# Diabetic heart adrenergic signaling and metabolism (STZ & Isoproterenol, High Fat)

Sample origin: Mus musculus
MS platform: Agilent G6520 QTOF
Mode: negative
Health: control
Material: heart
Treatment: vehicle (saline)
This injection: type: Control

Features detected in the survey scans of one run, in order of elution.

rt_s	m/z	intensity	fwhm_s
108	199.793	9.4e2	19
108	548.277	8.5e2	7
109	134.885	3.2e3	34
109	242.162	1.2e3	6
109	489.251	1.1e3	19
110	675.450	2.8e3	15
110	848.532	1.2e3	4
111	629.500	2.6e3	12
111	315.080	2.6e3	18
111	467.188	1.6e3	9
111	521.249	1.5e3	21
111	505.251	1.3e3	10
111	527.265	8.8e2	6
111	537.256	8.6e2	22
112	507.233	3.3e3	22
112	494.300	2.7e3	16
112	621.296	2.0e3	15
112	493.198	1.9e3	21
112	503.221	1.7e3	13
112	547.278	1.3e3	8
112	523.265	1.3e3	12
112	597.278	1.2e3	15
112	607.322	1.1e3	11
112	573.285	1.1e3	13
112	314.085	1.0e3	11
112	593.309	1.0e3	12
112	564.290	9.5e2	16
112	625.308	8.5e2	16
113	606.303	3.0e3	17
113	459.230	2.7e3	16
113	506.299	1.9e3	17
113	549.284	1.7e3	14
113	297.228	1.5e3	7
113	497.213	1.1e3	13
113	535.217	1.0e3	12
113	486.246	9.3e2	5
113	470.236	8.6e2	10
113	1097.598	8.1e2	12
113	546.277	8.0e2	13
114	457.217	3.8e3	14
114	495.207	2.2e3	22
114	540.311	1.8e3	12
114	574.291	1.7e3	19
114	511.208	1.7e3	15
114	568.314	1.3e3	18
114	519.246	1.2e3	9
114	501.259	8.5e2	12
115	508.238	2.9e3	17
115	541.335	2.9e3	19
115	528.284	2.8e3	21
115	393.245	2.8e3	15
115	463.280	2.7e3	17
115	677.467	2.6e3	11
115	439.243	2.5e3	20
115	431.201	2.3e3	14
115	553.188	2.0e3	7
115	662.266	1.9e3	12
115	596.276	1.9e3	18
115	769.520	1.7e3	12
115	434.229	1.5e3	19
115	464.276	1.4e3	7
115	460.237	1.3e3	19
115	479.280	1.3e3	13
115	976.531	1.3e3	13
115	612.288	1.3e3	15
115	495.302	1.2e3	15
115	535.201	1.2e3	8
115	1048.530	1.1e3	9
115	565.278	1.1e3	8
115	243.169	1.0e3	9
115	705.964	8.4e2	15
115	700.495	8.4e2	10
116	655.534	3.6e3	14
116	483.230	3.2e3	18
116	581.935	2.8e3	19
116	152.986	2.5e3	18
116	533.289	1.9e3	8
116	542.309	1.8e3	12
116	704.471	1.7e3	8
116	508.312	1.6e3	12
116	631.317	1.6e3	16
116	455.203	1.4e3	13
116	603.937	1.2e3	30
116	587.316	1.2e3	13
116	468.823	1.2e3	8
116	357.917	1.1e3	6
116	1169.596	9.5e2	17
116	562.274	9.4e2	13
116	469.924	9.4e2	19
116	536.242	8.0e2	8
117	551.303	3.3e3	7
117	157.113	3.0e3	16
117	539.328	2.5e3	10
117	529.280	2.0e3	9
117	213.115	1.8e3	15
117	513.295	1.5e3	15
117	326.290	1.5e3	16
117	560.309	1.5e3	17
117	485.265	1.4e3	5
117	590.276	1.1e3	14
117	423.130	9.6e2	9
117	118.895	9.5e2	12
117	367.218	8.9e2	7
117	357.913	8.6e2	16
117	544.300	7.9e2	6
118	473.202	3.4e3	14
118	504.287	3.3e3	20
118	416.279	3.2e3	13
118	60.989	2.7e3	15
118	492.851	1.9e3	16
118	438.241	1.8e3	20
118	521.262	1.4e3	9
118	717.502	1.1e3	4
118	693.947	1.0e3	34
118	432.196	8.7e2	6
118	442.117	8.0e2	8
119	242.164	4.0e3	15
119	239.224	3.2e3	15
119	702.479	2.6e3	8
119	443.314	2.3e3	19
119	253.082	2.3e3	10
119	419.267	1.9e3	14
119	295.230	1.8e3	8
119	550.290	1.8e3	20
119	612.281	1.1e3	12
119	170.018	1.0e3	12
119	315.275	8.9e2	7
119	494.847	8.8e2	10
120	308.277	3.2e3	14
120	316.892	2.7e3	14
120	287.146	2.4e3	23
120	144.036	2.0e3	24
120	163.051	2.0e3	20
120	320.886	1.9e3	14
120	390.246	1.9e3	10
120	289.127	1.6e3	23
120	459.296	1.1e3	6
120	241.202	1.1e3	12
120	465.100	1.0e3	9
120	607.314	9.6e2	7
120	222.084	9.2e2	7
120	382.273	8.9e2	10
120	75.003	8.6e2	8
120	663.281	8.4e2	9
120	192.059	8.4e2	15
120	570.312	8.0e2	13
121	322.259	3.1e3	14
121	426.857	2.8e3	14
121	490.857	2.7e3	14
121	466.827	2.5e3	15
121	432.849	2.2e3	13
121	330.241	2.2e3	6
121	341.195	1.7e3	16
121	324.274	1.5e3	14
121	265.238	1.4e3	15
121	559.312	1.2e3	11
121	153.045	1.2e3	15
121	484.237	9.1e2	6
121	395.232	8.1e2	7
122	318.889	3.1e3	16
122	265.097	1.7e3	14
122	402.303	1.6e3	4
122	332.252	1.5e3	15
122	403.286	1.5e3	5
122	464.281	1.3e3	4
122	323.263	1.2e3	4
122	804.527	1.1e3	8
122	504.869	1.1e3	10
122	405.279	1.0e3	19
122	506.867	9.9e2	9
122	352.303	8.7e2	13
123	464.830	2.8e3	16
123	123.003	2.8e3	17
123	307.247	2.7e3	16
123	282.913	2.6e3	13
123	211.069	2.3e3	13
123	298.260	2.3e3	14
123	168.056	2.2e3	20
123	280.917	2.0e3	15
123	662.258	1.8e3	9
123	265.103	1.5e3	8
123	251.160	1.4e3	11
123	113.016	1.1e3	11
123	357.186	8.6e2	8
124	227.188	3.2e3	13
124	473.196	3.2e3	9
124	213.112	2.3e3	11
124	277.200	2.3e3	17
124	134.039	1.8e3	12
124	488.864	1.7e3	15
124	553.183	1.5e3	7
124	511.195	1.4e3	4
124	462.834	1.3e3	16
125	311.221	3.1e3	9
125	599.208	3.0e3	14
125	207.060	2.2e3	19
125	345.265	1.7e3	14
125	634.587	1.5e3	16
125	112.043	1.3e3	15
125	296.241	1.2e3	7
126	620.572	4.1e3	28
126	149.000	3.3e3	20
126	660.234	2.1e3	20
126	359.101	1.6e3	14
126	715.559	1.2e3	10
126	793.282	1.1e3	7
126	592.538	1.1e3	16
126	665.489	1.0e3	17
127	148.999	4.2e3	6
127	551.315	4.2e3	15
127	285.084	3.7e3	10
127	699.492	3.6e3	5
127	650.548	3.6e3	12
127	314.069	3.4e3	8
127	473.362	2.7e3	11
127	371.050	2.7e3	8
127	91.015	2.2e3	7
127	403.295	2.1e3	5
127	166.032	2.0e3	8
127	537.352	1.9e3	4
127	445.333	1.8e3	6
127	263.103	1.6e3	13
127	167.029	1.2e3	6
127	474.360	8.2e2	8
128	675.463	4.4e3	7
128	108.989	2.9e3	24
128	849.582	2.6e3	14
128	643.542	2.4e3	8
128	449.155	1.2e3	18
128	313.292	1.0e3	14
128	786.571	1.0e3	10
129	258.060	3.5e3	8
129	716.497	3.4e3	22
129	872.561	3.1e3	8
129	832.477	2.8e3	8
129	800.530	2.8e3	14
129	229.036	2.7e3	15
129	804.535	2.5e3	15
129	751.527	2.4e3	20
129	802.545	2.3e3	12
129	750.517	2.2e3	11
129	743.511	1.8e3	21
129	821.576	1.8e3	13
129	870.541	1.6e3	9
129	289.055	1.5e3	13
129	770.518	1.1e3	8
129	222.086	1.1e3	24
129	818.553	9.5e2	30
129	828.959	9.4e2	13
129	357.096	9.1e2	11
129	744.524	8.1e2	6
129	404.292	7.9e2	11
130	419.274	4.1e3	9
130	896.561	4.1e3	8
130	753.511	3.4e3	12
130	421.124	3.1e3	14
130	835.606	2.9e3	10
130	772.555	2.6e3	12
130	807.582	2.4e3	7
130	690.480	1.7e3	10
130	837.604	1.5e3	8
130	605.447	1.4e3	6
130	874.567	1.4e3	11
130	509.333	1.3e3	13
130	260.058	1.3e3	9
130	884.555	1.1e3	8
130	711.523	1.1e3	4
130	549.292	1.0e3	17
130	869.544	9.2e2	9
130	600.502	8.6e2	7
130	718.494	8.4e2	6
131	603.449	4.0e3	9
131	447.303	3.5e3	10
131	601.439	3.2e3	7
131	365.229	2.9e3	11
131	604.461	1.7e3	5
131	423.291	1.7e3	8
131	395.256	1.7e3	10
131	844.544	1.7e3	11
131	880.508	1.2e3	12
131	1015.188	9.6e2	13
131	231.033	9.5e2	14
131	665.473	8.2e2	13
131	739.310	8.2e2	11
132	587.299	3.8e3	15
132	602.492	2.1e3	10
132	827.533	1.7e3	8
132	1017.185	1.3e3	13
132	690.564	1.1e3	9
132	943.166	1.1e3	7
132	247.028	8.6e2	5
132	941.168	8.0e2	6
133	689.476	2.8e3	9
133	717.500	2.2e3	17
133	691.484	1.7e3	11
133	613.395	9.5e2	8
133	1092.199	8.3e2	11
134	669.519	2.2e3	6
134	673.559	2.1e3	14
134	580.321	1.6e3	8
134	780.528	1.1e3	8
134	737.311	1.1e3	13
134	736.534	1.0e3	13
134	445.343	1.0e3	9
135	709.520	3.7e3	12
135	715.491	1.9e3	8
135	1121.980	1.6e3	23
135	552.297	1.5e3	5
135	243.049	1.4e3	16
135	435.306	1.4e3	10
135	689.566	1.3e3	6
135	1016.187	1.1e3	13
135	613.874	1.1e3	18
135	662.473	8.0e2	4
136	731.505	4.4e3	13
136	1112.947	2.1e3	19
136	779.522	1.1e3	11
136	781.528	1.0e3	12
136	298.032	8.0e2	6
137	687.564	3.2e3	11
137	701.563	2.4e3	9
137	1159.951	2.2e3	15
137	1009.968	1.2e3	17
137	1091.202	1.1e3	13
137	497.319	9.7e2	8
137	1090.201	8.2e2	11
138	136.882	3.2e3	12
138	991.916	2.8e3	16
138	733.522	2.4e3	11
138	123.999	2.3e3	13
138	698.576	1.4e3	12
138	661.553	1.2e3	8
138	711.529	1.1e3	9
138	135.885	1.0e3	11
138	615.874	9.4e2	12
138	719.512	8.0e2	7
139	700.573	4.3e3	13
139	674.560	2.7e3	13
139	669.533	2.7e3	6
139	733.517	2.6e3	14
139	1121.659	2.1e3	10
139	449.310	1.7e3	8
139	395.076	1.6e3	10
139	691.950	1.5e3	18
139	696.573	1.4e3	15
139	1123.658	1.4e3	11
139	757.523	1.4e3	14
139	824.950	1.3e3	14
139	827.541	1.2e3	6
139	578.526	9.1e2	23
139	877.914	8.9e2	13
139	759.533	8.3e2	10
140	841.935	4.0e3	15
140	321.061	3.3e3	8
140	676.553	1.2e3	6
140	737.529	1.0e3	13
141	278.160	3.5e3	6
141	635.183	2.7e3	16
141	648.533	1.6e3	7
141	515.129	1.5e3	14
141	752.537	1.3e3	18
141	938.958	1.1e3	27
141	745.891	1.1e3	18
142	367.226	4.0e3	4
142	523.261	2.8e3	4
142	357.093	2.4e3	4
142	519.087	1.5e3	5
142	369.224	1.4e3	5
142	537.246	8.9e2	8
142	648.593	8.8e2	7
143	331.250	3.3e3	5
143	516.280	2.9e3	6
143	544.296	2.8e3	12
143	1173.607	2.3e3	5
143	129.014	1.6e3	6
143	546.295	1.1e3	8
143	305.230	1.0e3	8
143	467.287	9.6e2	13
143	146.072	9.6e2	4
144	1062.548	3.9e3	5
144	612.309	3.6e3	5
144	1100.607	3.2e3	6
144	848.545	2.9e3	7
144	1024.533	1.9e3	5
144	621.574	1.5e3	12
144	498.210	1.4e3	6
144	446.178	1.3e3	5
144	251.188	1.3e3	5
144	277.200	1.3e3	4
144	472.192	1.1e3	6
144	606.554	9.0e2	12
145	542.302	4.2e3	9
145	550.291	4.1e3	7
145	461.248	3.9e3	6
145	1018.576	3.8e3	6
145	1002.546	3.5e3	5
145	495.209	3.5e3	9
145	1000.533	3.5e3	5
145	812.511	3.3e3	8
145	846.577	3.2e3	4
